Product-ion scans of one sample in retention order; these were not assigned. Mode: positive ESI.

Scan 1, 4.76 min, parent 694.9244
#MZ	rel. int.
75.074	0.51
103.071	0.38
133.085	1.00
143.101	0.46
148.106	0.42
255.130	0.35
303.190	0.34
305.238	0.35
327.875	0.41
331.195	0.41
337.005	0.52
351.130	0.35
377.108	0.34
410.842	0.31
457.246	0.32
482.312	0.31
483.214	0.51
492.206	0.39
517.469	0.32
554.770	0.32
558.804	0.37
578.435	0.43
593.168	0.50
654.279	0.42
656.096	0.34
656.320	0.32
667.414	0.47
693.222	0.35

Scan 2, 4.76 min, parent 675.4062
#MZ	rel. int.
133.086	0.41
147.105	0.21
149.112	0.26
161.111	0.20
171.138	0.44
189.040	0.21
231.060	0.30
235.155	0.23
238.146	0.23
299.193	0.30
302.862	0.28
327.193	0.23
368.352	0.26
421.031	0.28
446.343	0.24
459.158	0.32
468.853	0.25
477.690	0.22
487.179	0.26
488.456	0.23
526.215	0.30
578.261	0.20
620.934	0.34
660.440	0.30
661.424	0.30
666.631	0.28
672.915	0.31
675.407	1.00

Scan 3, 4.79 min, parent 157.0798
#MZ	rel. int.
98.055	0.11
102.969	0.12
124.969	0.11
139.965	0.12
143.075	0.14
157.081	1.00

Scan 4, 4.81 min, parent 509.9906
#MZ	rel. int.
171.104	0.14
249.166	0.14
251.127	0.22
263.084	0.21
290.888	0.18
292.894	0.22
293.905	0.17
319.939	0.20
324.158	0.19
338.678	0.16
360.819	0.16
392.119	0.18
395.478	0.15
397.892	0.12
418.796	0.14
448.212	0.15
453.226	0.14
456.836	0.12
461.198	0.13
473.977	0.15
484.048	0.17
488.908	0.17
493.030	0.17
493.308	0.13
498.486	0.15
507.299	0.20
507.500	1.00
507.999	0.27

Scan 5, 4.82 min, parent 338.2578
#MZ	rel. int.
208.133	0.82
227.848	1.00
237.059	0.43
249.908	0.60
253.845	0.71
264.992	0.56
270.921	0.39
272.948	0.18
281.890	0.70
288.899	0.26
302.886	0.69
302.956	0.22
319.104	0.08
336.221	0.69

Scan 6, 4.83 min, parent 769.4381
#MZ	rel. int.
168.137	0.60
172.037	0.56
240.227	0.93
343.106	0.49
369.165	0.47
390.342	0.72
391.092	0.69
459.772	0.76
469.933	1.00
490.811	0.76
509.241	0.76
517.222	0.83
519.217	0.80
545.807	0.54
548.441	0.61
555.777	0.64
581.292	0.71
599.313	0.52
599.800	0.99
634.754	0.61
660.435	0.58
670.713	0.64
686.290	0.75
744.982	0.66
752.292	0.50
755.072	0.53
757.257	0.51
767.326	0.60

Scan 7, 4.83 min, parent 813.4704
#MZ	rel. int.
89.068	0.56
131.076	0.70
208.080	0.55
240.090	0.58
241.151	0.59
250.025	1.00
271.079	0.70
377.223	0.46
416.084	0.43
499.719	0.52
509.707	0.43
555.405	0.47
568.280	0.41
582.719	0.44
595.256	0.40
647.469	0.45
654.705	0.40
669.347	0.50
670.354	0.39
682.404	0.48
683.374	0.59
683.711	0.46
687.680	0.49
689.334	0.59
692.660	0.55
809.303	0.40
809.958	0.58
811.474	0.41

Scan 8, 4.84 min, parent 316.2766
#MZ	rel. int.
191.038	0.03
197.192	0.04
214.211	0.04
250.252	0.23
251.252	0.05
278.243	0.08
279.249	0.03
280.261	1.00
281.240	0.06
281.265	0.04
298.272	0.30
299.271	0.06
316.281	0.20

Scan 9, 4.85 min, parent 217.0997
#MZ	rel. int.
192.965	0.60
194.910	0.54
197.987	1.00

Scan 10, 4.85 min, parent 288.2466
#MZ	rel. int.
88.075	0.94
106.086	1.00
123.121	0.72
174.897	0.42
194.910	0.58
224.884	0.47
226.211	0.75
227.203	0.94
229.109	0.46
238.986	0.66
243.069	0.48

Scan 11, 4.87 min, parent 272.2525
#MZ	rel. int.
123.078	0.53
153.017	0.43
168.166	0.51
173.051	0.12
194.907	0.44
211.961	0.49
224.239	0.48
230.929	0.54
234.950	0.62
236.233	0.38
237.220	0.54
252.111	0.53
253.081	0.67
254.246	1.00
255.049	0.69
255.248	0.69
256.255	0.69
263.912	0.57

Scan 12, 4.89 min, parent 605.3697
#MZ	rel. int.
77.058	0.17
89.056	0.16
103.075	1.00
117.088	0.68
121.088	0.19
131.103	0.44
133.085	0.89
147.100	0.77
177.110	0.39
180.105	0.17
191.126	0.45
195.111	0.19
245.131	0.18
261.147	0.15
284.123	0.18
291.009	0.15
294.708	0.16
331.889	0.16
335.335	0.17
389.219	0.32
402.277	0.15
444.281	0.19
506.962	0.18
509.957	0.17
602.366	0.15
603.345	0.44
603.836	0.40
605.365	0.25

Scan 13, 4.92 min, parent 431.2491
#MZ	rel. int.
103.075	0.73
111.042	0.41
130.052	0.32
133.065	0.66
133.085	0.52
134.068	0.55
180.092	0.33
184.079	0.33
186.136	0.38
199.089	0.43
218.093	0.45
233.064	0.44
257.891	0.31
284.160	0.51
297.134	1.00
298.271	0.32
299.273	0.31
311.905	0.45
311.935	0.39
318.884	0.39
319.204	0.42
349.182	0.35
370.887	0.30
391.121	0.36
399.367	0.32
415.891	0.32
419.165	0.36
429.275	0.31

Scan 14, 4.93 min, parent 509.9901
#MZ	rel. int.
103.074	1.00
117.089	0.41
133.087	0.44
135.104	0.56
163.064	0.39
177.123	0.58
197.034	0.39
202.120	0.57
227.923	0.35
239.149	0.47
245.028	0.35
267.170	0.34
377.901	0.42
418.728	0.41
433.142	0.50
442.995	0.36
449.093	0.38
454.933	0.29
455.814	0.51
464.135	0.44
465.270	0.42
474.182	0.36
481.276	0.42
498.482	0.75
506.806	0.42
507.267	0.44
507.502	0.32
507.997	0.43

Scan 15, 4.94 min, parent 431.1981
#MZ	rel. int.
77.907	0.06
103.077	0.12
125.059	0.10
133.063	1.00
133.090	0.08
151.072	0.08
161.118	0.08
184.129	0.06
241.106	0.09
247.065	0.06
278.853	0.07
279.119	0.17
280.129	0.07
281.116	0.06
288.361	0.11
293.206	0.08
297.137	0.52
299.073	0.07
300.199	0.08
304.837	0.06
315.669	0.10
329.906	0.08
332.859	0.06
342.855	0.06
358.830	0.06
388.218	0.05
420.857	0.09
428.742	0.10

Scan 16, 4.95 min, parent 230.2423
#MZ	rel. int.
114.090	0.58
181.928	0.73
192.911	0.39
212.232	0.76
213.235	0.99
228.267	1.00

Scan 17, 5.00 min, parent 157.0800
#MZ	rel. int.
125.417	0.02
136.353	0.03
157.081	1.00

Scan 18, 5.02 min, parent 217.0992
#MZ	rel. int.
127.041	0.12
174.971	0.10
175.958	0.07
194.030	0.10
198.956	0.06
200.030	0.12
217.102	1.00

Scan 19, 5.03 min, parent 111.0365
#MZ	rel. int.
88.518	0.09
89.519	0.05
90.527	1.00
97.030	0.36
99.530	0.66
101.675	0.06

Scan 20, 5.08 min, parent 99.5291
#MZ	rel. int.
79.018	0.25
87.000	0.21
88.024	1.00
91.026	0.24
97.027	0.20

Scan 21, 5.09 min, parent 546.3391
#MZ	rel. int.
88.049	0.16
89.059	0.32
101.058	0.19
103.074	0.78
104.079	0.40
107.073	0.19
117.091	1.00
132.108	0.17
133.089	0.88
147.102	0.49
161.117	0.31
165.100	0.21
172.107	0.24
177.089	0.21
191.124	0.46
209.135	0.17
213.137	0.19
216.135	0.18
314.163	0.18
347.352	0.17
382.252	0.19
413.814	0.20
507.994	0.17
513.321	0.20
513.814	0.19
543.308	0.20
543.673	0.19
544.304	0.17

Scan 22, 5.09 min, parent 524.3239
#MZ	rel. int.
89.062	0.35
103.074	1.00
117.092	0.58
133.084	0.41
145.123	0.25
147.098	0.40
147.117	0.19
161.118	0.37
175.091	0.22
177.110	0.70
188.117	0.28
201.124	0.22
202.120	0.21
205.148	0.31
239.140	0.19
297.188	0.20
305.839	0.22
342.002	0.26
350.391	0.20
359.118	0.25
390.223	0.19
391.230	0.20
395.479	0.21
435.847	0.24
488.812	0.27
498.989	0.24
507.509	0.55
522.285	0.33

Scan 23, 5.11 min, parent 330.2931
#MZ	rel. int.
109.104	0.26
126.090	0.21
149.021	0.18
155.105	0.15
167.099	0.14
167.165	0.16
174.970	0.20
194.937	0.12
212.919	0.16
222.157	0.22
228.232	0.15
237.037	0.27
244.846	0.19
249.256	0.11
264.270	0.40
291.036	0.17
292.261	0.13
292.905	0.19
294.278	1.00
297.888	0.28
301.895	0.26
308.908	0.34
310.920	0.17
311.191	0.14
311.283	0.04
312.292	0.25
312.934	0.22
313.209	0.15

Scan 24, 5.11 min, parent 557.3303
#MZ	rel. int.
89.061	0.14
103.074	0.17
114.054	0.07
117.089	0.08
131.106	0.13
133.084	0.15
147.097	0.06
171.132	0.06
172.104	0.07
172.143	0.08
177.111	0.11
209.136	0.06
224.132	0.10
281.123	0.07
315.192	0.07
322.963	0.07
330.132	0.06
362.872	0.06
373.220	0.06
455.817	0.10
483.104	0.09
486.560	0.11
513.783	0.11
521.327	0.06
554.007	0.06
554.327	0.09
554.861	0.19
557.335	1.00

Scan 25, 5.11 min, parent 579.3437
#MZ	rel. int.
90.063	0.05
117.093	0.07
133.086	0.08
147.101	0.07
171.143	0.09
209.129	0.07
223.097	0.05
223.149	0.08
238.142	0.05
246.141	0.05
250.170	0.07
277.219	0.04
314.835	0.05
359.863	0.07
380.851	0.04
396.329	0.05
405.900	0.05
419.855	0.04
433.480	0.07
467.474	0.05
498.775	0.04
538.418	0.07
558.284	0.05
576.871	0.09
577.363	0.07
577.399	0.05
577.410	0.05
579.350	1.00

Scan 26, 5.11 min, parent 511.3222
#MZ	rel. int.
102.070	0.40
117.091	0.60
131.108	0.62
135.101	0.34
147.096	0.49
155.088	0.34
169.122	0.32
202.117	0.44
217.140	0.31
229.924	0.32
252.166	0.35
261.130	0.37
284.173	0.35
313.217	0.33
328.375	0.31
333.169	0.33
336.255	0.34
363.039	0.38
408.790	0.42
414.967	0.37
430.013	0.32
489.236	0.33
489.685	0.34
491.223	0.32
498.990	0.34
507.499	1.00
507.988	0.39
508.495	0.34

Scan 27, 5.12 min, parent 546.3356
#MZ	rel. int.
89.058	0.29
103.074	1.00
104.078	0.33
105.077	0.16
117.088	0.63
133.081	0.19
138.096	0.22
171.145	0.25
205.143	0.22
217.127	0.18
219.129	0.18
221.144	0.18
231.104	0.18
256.087	0.16
275.034	0.21
306.837	0.20
311.016	0.18
315.173	0.17
316.185	0.16
321.355	0.16
321.890	0.21
385.226	0.22
411.938	0.19
425.818	0.20
487.893	0.18
506.316	0.19
530.968	0.17
543.277	0.19

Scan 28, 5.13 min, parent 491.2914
#MZ	rel. int.
89.061	0.53
103.072	0.56
117.095	0.22
133.085	0.23
147.103	1.00
154.091	0.34
173.094	0.40
173.116	0.23
177.115	0.29
183.017	0.22
191.123	0.22
201.797	0.24
242.066	0.33
267.159	0.23
291.220	0.22
301.171	0.31
335.871	0.30
349.193	0.23
359.184	0.23
363.871	0.31
377.213	0.32
414.797	0.21
423.799	0.29
445.165	0.26
476.469	0.29
488.289	0.33
488.797	0.24
489.292	0.34

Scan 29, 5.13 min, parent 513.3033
#MZ	rel. int.
103.070	0.13
115.039	0.19
118.100	0.11
147.104	0.12
152.966	0.10
161.113	0.18
177.110	0.11
199.093	0.14
249.921	0.14
256.856	0.15
259.125	0.11
294.705	0.11
297.185	0.17
307.258	0.10
311.697	0.15
321.930	0.11
328.854	0.10
335.700	0.19
361.219	0.11
387.721	0.16
412.826	0.16
413.943	0.14
419.873	0.13
463.824	0.12
488.719	0.15
493.481	0.22
507.508	0.14
513.310	1.00

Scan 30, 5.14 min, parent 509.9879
#MZ	rel. int.
99.083	0.19
101.065	0.28
117.087	0.18
133.071	0.27
133.084	0.20
161.111	0.32
177.117	0.22
188.984	0.19
205.097	0.25
221.154	0.19
221.188	0.22
253.072	0.19
267.055	0.24
276.176	0.25
298.921	0.19
353.053	0.24
359.262	0.22
416.092	0.31
420.048	0.23
427.212	0.19
451.493	0.30
451.981	0.27
480.506	0.21
489.483	0.20
495.171	0.22
498.486	0.21
507.504	1.00
507.994	0.19

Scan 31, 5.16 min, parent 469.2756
#MZ	rel. int.
89.060	0.84
97.103	0.59
133.086	1.00
134.091	0.80
167.006	0.77
177.078	0.51
178.112	0.64
199.162	0.40
267.182	0.45
282.886	0.46
285.171	0.40
287.351	0.54
303.027	0.36
304.171	0.43
310.178	0.35
344.936	0.64
357.884	0.95
389.705	0.51
391.152	0.44
394.899	0.43
400.979	0.42
411.266	0.49
412.833	0.74
418.318	0.43
435.269	0.67
448.873	0.39
458.857	0.58
466.270	0.46

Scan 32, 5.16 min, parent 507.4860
#MZ	rel. int.
87.064	0.51
103.074	0.48
133.082	0.90
167.097	0.67
171.138	1.00
212.088	0.51
233.067	0.50
254.918	0.67
265.188	0.60
269.910	0.54
320.923	0.52
339.998	0.51
347.889	0.55
356.335	0.52
369.138	0.43
370.793	0.44
370.864	0.48
373.362	0.45
374.888	0.44
382.255	0.43
430.316	0.46
431.045	0.43
454.932	0.47
488.812	0.48
498.903	0.54
499.135	0.57
504.040	0.45
505.338	0.74

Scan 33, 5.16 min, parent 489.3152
#MZ	rel. int.
87.035	0.41
103.074	0.97
117.093	1.00
131.106	0.46
133.083	0.82
145.088	0.57
145.110	0.60
260.123	0.63
262.900	0.47
269.067	0.46
273.120	0.46
289.207	0.62
304.186	0.42
351.860	0.42
353.829	0.49
375.872	0.65
377.226	0.46
403.711	0.41
437.868	0.45
441.507	0.45
454.189	0.55
454.271	0.44
461.154	0.50
464.872	0.59
469.767	0.54
477.687	0.53
487.293	0.43
487.760	0.43

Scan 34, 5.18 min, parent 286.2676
#MZ	rel. int.
97.119	0.06
102.062	0.10
188.982	0.07
197.188	0.08
199.172	0.09
203.913	0.08
209.065	0.11
214.132	0.08
238.256	0.06
239.877	0.10
242.187	0.06
245.081	0.12
249.945	0.11
250.087	0.08
250.239	0.07
251.920	0.10
268.263	1.00
269.263	0.38
286.271	0.15

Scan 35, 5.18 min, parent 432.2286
#MZ	rel. int.
101.059	0.04
107.086	0.10
108.100	0.05
119.085	1.00
129.053	0.09
131.107	0.04
133.064	0.24
135.079	0.27
136.087	0.06
144.025	0.09
177.091	0.05
227.122	0.04
233.068	0.04
235.142	0.05
281.134	0.16
282.142	0.05
295.139	0.04
297.135	0.04
300.110	0.07
306.057	0.04
318.310	0.04
367.155	0.14
391.105	0.04
397.196	0.05
398.316	0.04
412.867	0.04
415.210	0.73
416.225	0.17

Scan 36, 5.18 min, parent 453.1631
#MZ	rel. int.
103.074	0.07
119.083	0.09
121.111	0.03
131.100	0.07
133.086	0.06
147.106	0.08
171.139	0.11
187.222	0.03
219.052	0.05
222.079	0.02
237.111	0.06
239.147	0.05
243.862	0.08
266.837	0.04
266.951	0.07
296.880	0.04
337.153	0.05
348.657	0.11
359.867	0.07
371.131	0.07
371.232	0.07
381.196	0.07
392.861	0.07
414.872	0.04
427.846	0.07
437.177	0.03
450.768	0.05
453.165	1.00

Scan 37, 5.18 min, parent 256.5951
#MZ	rel. int.
107.087	0.40
112.977	0.21
135.079	0.28
141.004	0.24
142.999	0.18
147.991	0.12
156.043	0.17
160.042	0.13
161.010	0.06
167.069	0.10
173.129	0.17
179.065	0.04
190.882	0.11
191.022	0.11
203.023	0.19
227.083	0.23
227.170	0.12
232.050	0.11
236.092	0.48
237.104	0.20
237.902	0.10
239.153	0.20
239.935	0.14
243.028	0.13
245.095	0.64
246.097	0.18
250.966	0.15
254.097	1.00

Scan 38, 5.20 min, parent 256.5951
#MZ	rel. int.
135.081	0.37
136.078	0.10
137.081	0.10
140.979	0.10
143.996	0.17
146.990	0.08
161.129	0.16
162.009	0.34
169.047	0.26
188.907	0.04
191.035	0.13
203.026	0.32
209.045	0.15
212.084	0.18
215.044	0.35
220.213	0.15
224.047	0.12
225.025	0.12
227.084	0.19
227.229	0.16
236.085	0.17
236.922	0.16
239.148	0.24
245.092	0.40
251.061	0.11
252.964	0.17
254.096	1.00
255.055	0.14

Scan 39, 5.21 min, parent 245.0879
#MZ	rel. int.
124.137	0.46
135.044	1.00
135.078	0.58
136.044	0.51
138.012	0.19
150.022	0.76
156.044	0.84
161.054	0.49
173.058	0.65
175.123	0.70
187.074	0.55
191.021	0.70
191.106	0.74
214.145	0.72
223.111	0.45
223.146	0.70
224.072	0.78
227.101	0.61
236.087	0.72

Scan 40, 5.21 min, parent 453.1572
#MZ	rel. int.
89.060	0.43
103.074	1.00
103.108	0.39
117.095	0.31
129.085	0.35
133.085	0.52
145.088	0.45
147.104	0.36
148.100	0.30
155.082	0.40
160.104	0.29
161.114	0.31
171.136	0.63
175.114	0.33
177.113	0.48
189.089	0.50
191.125	0.33
217.106	0.78
251.080	0.32
279.120	0.33
332.853	0.34
338.233	0.31
343.189	0.36
407.232	0.39
409.268	0.30
418.027	0.35
433.223	0.52
451.333	0.30

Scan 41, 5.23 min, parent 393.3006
#MZ	rel. int.
89.060	0.11
110.072	0.11
126.052	0.51
177.132	0.08
189.038	0.05
207.148	0.04
231.052	0.06
233.148	0.07
240.133	0.05
268.259	0.74
269.270	0.06
277.950	0.06
290.245	0.74
291.243	0.10
293.178	0.05
310.239	0.05
313.198	0.05
318.856	0.04
335.301	1.00
336.304	0.27
346.245	0.08
348.331	0.11
353.412	0.06
368.973	0.07
373.180	0.07
374.910	0.08
390.796	0.08
391.294	0.08

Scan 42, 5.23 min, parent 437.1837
#MZ	rel. int.
89.060	1.00
103.081	0.35
133.086	0.65
184.135	0.35
184.990	0.43
207.053	0.49
217.076	0.55
223.016	0.30
231.095	0.56
233.021	0.37
239.144	0.35
247.088	0.39
249.167	0.34
265.889	0.30
268.254	0.30
273.699	0.33
275.150	0.42
312.909	0.49
326.217	0.36
338.994	0.43
343.812	0.37
349.255	0.42
360.841	0.45
364.229	0.38
376.763	0.35
410.050	0.46
421.251	0.30
435.293	0.48

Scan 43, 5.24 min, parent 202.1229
#MZ	rel. int.
132.037	0.50
150.935	1.00
159.967	0.60
162.042	0.66
180.060	0.49
183.179	0.86
185.931	0.64
191.115	0.68
199.838	0.17

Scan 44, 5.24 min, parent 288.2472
#MZ	rel. int.
88.078	0.08
95.086	0.05
106.086	1.00
106.120	0.04
107.089	0.07
140.066	0.03
159.114	0.04
163.146	0.03
175.150	0.03
200.141	0.03
207.003	0.05
227.199	0.25
227.257	0.05
228.197	0.06
229.211	0.04
266.949	0.05
269.899	0.05
270.242	0.11
279.041	0.03

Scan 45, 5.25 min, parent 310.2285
#MZ	rel. int.
95.084	0.33
96.013	0.38
112.111	0.48
155.139	0.24
214.147	0.41
216.105	0.41
220.075	0.09
227.010	0.34
235.072	0.38
237.022	0.19
239.937	0.48
250.177	0.27
263.875	0.46
266.245	1.00
266.289	0.42
273.190	0.29
275.978	0.35
282.900	0.41
292.930	0.51

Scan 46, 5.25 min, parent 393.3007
#MZ	rel. int.
95.084	0.02
126.053	0.02
190.796	0.01
268.259	0.07
269.268	0.01
277.092	0.03
290.245	0.04
290.360	0.02
295.131	0.03
301.093	0.03
310.232	0.05
315.119	0.02
332.260	0.02
335.300	0.14
336.094	0.01
336.303	0.02
338.076	0.03
347.175	0.02
360.383	0.04
390.810	0.03
391.301	0.02
393.306	1.00

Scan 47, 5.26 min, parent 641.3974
#MZ	rel. int.
87.079	0.27
103.074	1.00
117.091	0.83
118.092	0.17
129.091	0.27
133.084	0.66
147.103	0.44
149.120	0.15
158.093	0.16
161.118	0.64
162.117	0.18
171.084	0.18
177.110	0.22
187.109	0.39
191.126	0.24
199.170	0.28
224.130	0.23
235.159	0.24
241.128	0.17
249.170	0.26
425.268	0.16
460.326	0.21
472.313	0.17
553.888	0.15
581.338	0.17
625.368	0.15
639.358	0.35
641.395	0.18

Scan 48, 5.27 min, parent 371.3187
#MZ	rel. int.
268.262	1.00
269.265	0.15

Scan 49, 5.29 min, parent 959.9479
#MZ	rel. int.
89.059	0.16
132.989	0.12
230.983	0.09
288.174	0.12
363.198	0.11
396.359	0.09
427.132	0.11
454.185	0.10
475.285	0.15
501.137	0.05
523.759	0.15
528.632	0.08
532.324	0.11
627.709	0.13
651.849	0.17
668.896	0.08
695.278	0.09
721.717	0.15
784.684	0.09
857.787	0.12
865.658	0.06
866.270	0.13
889.585	0.10
889.956	0.08
890.061	0.10
903.961	0.06
957.992	0.06
959.962	1.00

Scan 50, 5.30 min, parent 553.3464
#MZ	rel. int.
89.058	0.16
103.076	0.41
105.072	0.18
117.089	1.00
131.106	0.14
133.084	0.14
133.099	0.16
147.101	0.33
161.111	0.20
177.116	0.21
187.112	0.16
199.166	0.49
253.162	0.16
263.183	0.15
279.186	0.20
283.167	0.30
290.195	0.16
322.886	0.18
344.835	0.15
350.910	0.13
359.191	0.13
400.966	0.13
401.243	0.19
431.348	0.15
432.833	0.17
483.254	0.19
550.313	0.15
551.293	0.14

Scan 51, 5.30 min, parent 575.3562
#MZ	rel. int.
99.084	0.25
103.077	1.00
117.075	0.22
117.089	0.58
118.088	0.28
147.102	0.54
161.118	0.90
187.115	0.27
187.132	0.24
199.112	0.28
201.125	0.23
205.144	0.44
217.136	0.27
222.167	0.25
224.896	0.31
246.151	0.27
307.199	0.26
321.222	0.24
362.205	0.34
363.160	0.28
370.217	0.24
381.282	0.25
395.272	0.24
431.258	0.23
461.271	0.24
565.346	0.22
573.321	0.30
573.817	0.27

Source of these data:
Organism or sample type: Homo sapiens
Instrument: maXis
Material: facial skin swab
Extract: ethanol-water 1:1
Clinical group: healthy
Method: C18 reverse phase, ESI positive, maXis
Project: Shiseido skin samples
